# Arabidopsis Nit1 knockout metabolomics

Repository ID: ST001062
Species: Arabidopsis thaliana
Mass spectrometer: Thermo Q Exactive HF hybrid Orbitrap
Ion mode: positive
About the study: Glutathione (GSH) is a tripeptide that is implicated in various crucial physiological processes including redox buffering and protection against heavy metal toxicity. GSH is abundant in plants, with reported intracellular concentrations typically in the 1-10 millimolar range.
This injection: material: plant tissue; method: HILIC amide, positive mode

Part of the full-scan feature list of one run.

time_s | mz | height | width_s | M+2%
445 | 319.0795 | 2.1e6 | 3 | -
445 | 237.0847 | 1.4e6 | 3 | -
445 | 198.0975 | 4.8e6 | 12 | -
445 | 305.1211 | 3.4e6 | 3 | -
446 | 350.0864 | 2.3e6 | 3 | -
446 | 85.0285 | 2.2e6 | 12 | -
446 | 200.0323 | 1.5e6 | 3 | -
446 | 553.1801 | 1.2e6 | 3 | -
446 | 145.0497 | 3.2e6 | 12 | -
446 | 130.0500 | 2.0e6 | 7 | -
446 | 383.1165 | 1.5e6 | 6 | -
446 | 84.0445 | 1.3e6 | 13 | -
446 | 163.0603 | 1.1e6 | 12 | -
447 | 124.0871 | 3.7e6 | 3 | -
447 | 72.0445 | 3.4e6 | 3 | -
447 | 201.1712 | 2.5e6 | 3 | -
447 | 289.9864 | 1.7e6 | 2 | -
447 | 356.1568 | 1.4e6 | 3 | -
447 | 184.0583 | 1.1e6 | 3 | -
448 | 252.0305 | 8.7e6 | 3 | 8
448 | 214.0750 | 7.7e6 | 3 | 4
448 | 274.0125 | 3.5e6 | 3 | -
448 | 134.0813 | 3.5e6 | 5 | -
448 | 236.0566 | 3.2e6 | 3 | -
448 | 249.0374 | 1.7e6 | 9 | -
448 | 244.0795 | 2.9e6 | 8 | -
448 | 314.1449 | 2.2e6 | 4 | -
449 | 89.0711 | 6.2e6 | 3 | -
449 | 349.0900 | 5.7e6 | 3 | 7
449 | 184.0485 | 1.2e6 | 2 | -
449 | 168.0745 | 1.0e6 | 2 | -
450 | 217.0508 | 6.3e6 | 6 | -
450 | 339.0481 | 3.7e6 | 3 | 2
450 | 147.0896 | 3.6e6 | 2 | -
450 | 242.1582 | 3.4e6 | 12 | -
450 | 199.1807 | 2.6e6 | 2 | -
450 | 527.9836 | 2.4e6 | 2 | -
450 | 277.1220 | 2.4e6 | 2 | -
450 | 234.0200 | 2.3e6 | 9 | -
450 | 512.0098 | 2.0e6 | 2 | 16
450 | 323.0741 | 1.9e6 | 3 | -
450 | 394.2012 | 1.8e6 | 3 | -
450 | 86.0601 | 1.7e6 | 2 | -
450 | 242.0427 | 1.4e6 | 6 | -
450 | 332.1343 | 1.4e6 | 4 | -
450 | 128.0819 | 1.3e6 | 2 | -
450 | 401.0485 | 1.1e6 | 2 | -
450 | 336.1923 | 1.0e6 | 2 | -
450 | 553.1801 | 4.5e6 | 3 | 10
450 | 537.2061 | 2.0e6 | 3 | -
450 | 188.1283 | 1.1e6 | 4 | -
451 | 328.1394 | 8.1e6 | 2 | -
451 | 490.0278 | 4.5e6 | 3 | 22
451 | 240.1267 | 2.9e6 | 3 | -
451 | 286.1499 | 1.9e6 | 5 | -
451 | 204.0869 | 1.6e6 | 2 | -
451 | 196.0641 | 1.3e6 | 3 | -
451 | 219.1341 | 1.3e6 | 3 | -
451 | 515.2243 | 1.2e6 | 2 | -
451 | 237.0874 | 1.1e6 | 2 | -
451 | 469.0985 | 8.5e6 | 2 | 11
451 | 452.0718 | 6.6e6 | 3 | 12
451 | 353.1712 | 6.0e6 | 2 | -
451 | 246.1339 | 3.5e6 | 2 | -
451 | 142.0687 | 2.5e6 | 2 | -
451 | 158.0814 | 2.3e6 | 2 | -
451 | 410.0709 | 2.3e6 | 3 | -
451 | 474.0538 | 1.6e6 | 3 | -
451 | 394.0970 | 1.3e6 | 3 | -
451 | 497.1298 | 1.3e6 | 2 | -
451 | 96.0809 | 1.1e6 | 2 | -
451 | 192.0513 | 1.1e6 | 3 | -
451 | 315.1343 | 1.1e6 | 2 | -
451 | 139.0391 | 1.0e6 | 3 | -
451 | 378.1399 | 2.7e6 | 2 | -
451 | 102.0551 | 2.0e6 | 3 | -
451 | 120.0657 | 1.9e6 | 3 | -
451 | 203.1393 | 1.2e6 | 2 | -
452 | 280.1759 | 6.4e6 | 3 | -
452 | 146.0819 | 1.6e6 | 4 | -
452 | 160.1082 | 1.5e6 | 3 | -
452 | 399.0693 | 8.5e6 | 2 | 6
452 | 98.0602 | 6.9e6 | 3 | -
452 | 88.0758 | 6.0e6 | 5 | -
452 | 349.0901 | 5.7e6 | 2 | -
452 | 391.1271 | 4.3e6 | 1 | -
452 | 383.0953 | 3.8e6 | 2 | -
452 | 299.0557 | 3.5e6 | 2 | 14
452 | 375.1531 | 2.1e6 | 2 | -
453 | 182.0815 | 7.7e6 | 2 | -
453 | 160.0792 | 7.1e6 | 6 | -
453 | 249.0374 | 5.9e6 | 2 | -
453 | 146.1653 | 3.6e6 | 2 | -
453 | 324.0938 | 2.2e6 | 3 | 8
453 | 220.0641 | 1.6e6 | 2 | -
453 | 321.0374 | 1.2e6 | 2 | -
453 | 527.1800 | 1.2e6 | 2 | -
453 | 260.0534 | 1.1e6 | 2 | -
453 | 131.1293 | 1.1e6 | 2 | -
453 | 184.0582 | 1.0e6 | 2 | -
453 | 319.1003 | 6.5e6 | 2 | 5
453 | 154.0952 | 5.1e6 | 2 | -
453 | 333.1161 | 4.8e6 | 2 | -
453 | 263.1368 | 2.0e6 | 1 | -
453 | 244.0795 | 1.8e6 | 2 | -
453 | 496.0356 | 1.1e6 | 2 | -
453 | 236.1318 | 2.9e6 | 2 | -
453 | 497.9942 | 2.5e6 | 2 | -
453 | 64.0160 | 2.0e6 | 1 | -
453 | 258.1138 | 1.2e6 | 2 | -
454 | 87.0442 | 2.7e6 | 1 | -
454 | 298.0253 | 1.7e6 | 2 | -
454 | 362.9267 | 1.6e6 | 2 | -
454 | 391.9979 | 1.5e6 | 3 | -
454 | 617.9952 | 1.4e6 | 3 | -
454 | 230.0378 | 1.2e6 | 2 | -
454 | 182.0613 | 1.0e6 | 5 | -
454 | 296.0097 | 1.0e6 | 3 | -
455 | 158.9642 | 5.4e6 | 3 | -
455 | 88.0760 | 3.9e6 | 2 | -
455 | 294.9393 | 2.0e6 | 2 | -
455 | 236.0718 | 5.7e6 | 4 | 4
455 | 70.0653 | 5.5e6 | 3 | -
455 | 228.0222 | 1.2e6 | 3 | -
455 | 550.0078 | 4.7e6 | 3 | 12
455 | 184.0405 | 2.6e6 | 4 | -
455 | 324.0104 | 2.4e6 | 3 | -
455 | 242.9855 | 1.8e6 | 3 | -
455 | 148.0345 | 1.2e6 | 3 | -
455 | 268.9624 | 1.1e6 | 3 | -
456 | 64.0160 | 8.5e6 | 4 | -
456 | 221.0035 | 5.5e6 | 4 | -
456 | 362.0706 | 5.2e6 | 3 | 8
456 | 195.0243 | 2.1e6 | 4 | -
456 | 200.9749 | 2.0e6 | 4 | -
456 | 274.0900 | 1.8e6 | 5 | -
456 | 174.0140 | 1.4e6 | 4 | -
456 | 348.0551 | 1.0e6 | 4 | -
456 | 177.1562 | 7.4e6 | 2 | -
456 | 225.0348 | 2.9e6 | 7 | -
456 | 271.0403 | 1.4e6 | 6 | -
456 | 200.0179 | 1.4e6 | 3 | -
456 | 237.1211 | 1.2e6 | 3 | -
456 | 109.0262 | 1.0e6 | 2 | -
457 | 162.0584 | 7.8e6 | 6 | -
457 | 86.0601 | 7.1e6 | 3 | -
457 | 105.0741 | 2.2e6 | 2 | -
457 | 154.1679 | 1.7e6 | 5 | -
457 | 180.0745 | 1.9e6 | 3 | -
457 | 291.1053 | 8.2e6 | 4 | -
457 | 319.1003 | 6.7e6 | 5 | -
457 | 178.9929 | 6.3e6 | 5 | -
457 | 468.0044 | 3.5e6 | 5 | 12
457 | 153.1585 | 3.2e6 | 4 | -
457 | 342.1762 | 2.7e6 | 5 | -
457 | 205.0685 | 2.5e6 | 4 | -
457 | 331.1003 | 2.4e6 | 4 | -
457 | 182.0788 | 2.2e6 | 4 | -
457 | 347.0952 | 1.7e6 | 5 | -
457 | 446.0224 | 1.2e6 | 5 | -
458 | 178.0357 | 8.0e6 | 6 | 8
458 | 132.0479 | 5.8e6 | 5 | 7
458 | 168.0455 | 3.7e6 | 6 | 12
458 | 114.0374 | 2.2e6 | 5 | -
458 | 275.0674 | 2.0e6 | 3 | -
458 | 182.0305 | 1.8e6 | 5 | -
458 | 258.1139 | 1.5e6 | 3 | -
458 | 130.0323 | 1.3e6 | 5 | -
458 | 218.0283 | 1.2e6 | 5 | -
458 | 308.1221 | 6.9e6 | 3 | -
458 | 130.0864 | 5.7e6 | 5 | -
458 | 347.1316 | 5.2e6 | 5 | -
458 | 315.1224 | 4.5e6 | 3 | 20
458 | 138.0527 | 4.4e6 | 4 | -
458 | 243.0478 | 3.5e6 | 3 | 19
458 | 170.0484 | 3.0e6 | 5 | -
458 | 445.0925 | 2.9e6 | 3 | -
458 | 344.0837 | 2.7e6 | 4 | -
458 | 286.1401 | 2.6e6 | 5 | -
458 | 375.1530 | 2.6e6 | 3 | -
458 | 240.0505 | 2.6e6 | 5 | -
458 | 276.0032 | 2.6e6 | 5 | -
458 | 192.0302 | 2.5e6 | 4 | -
458 | 324.0937 | 2.4e6 | 4 | -
458 | 213.0372 | 2.4e6 | 3 | -
458 | 497.9941 | 2.2e6 | 5 | -
458 | 693.0719 | 1.6e6 | 3 | -
458 | 118.0322 | 1.4e6 | 4 | -
458 | 230.1583 | 1.4e6 | 5 | -
458 | 211.0691 | 1.4e6 | 3 | -
458 | 366.0656 | 1.2e6 | 5 | -
458 | 240.0845 | 1.2e6 | 5 | -
458 | 217.0507 | 1.0e6 | 3 | -
458 | 100.0758 | 5.8e6 | 7 | -
458 | 414.1045 | 4.8e6 | 3 | -
458 | 210.0375 | 2.7e6 | 3 | -
458 | 491.1641 | 1.7e6 | 2 | -
458 | 145.0497 | 1.4e6 | 9 | -
458 | 117.0678 | 1.3e6 | 5 | -
458 | 188.0555 | 1.3e6 | 3 | -
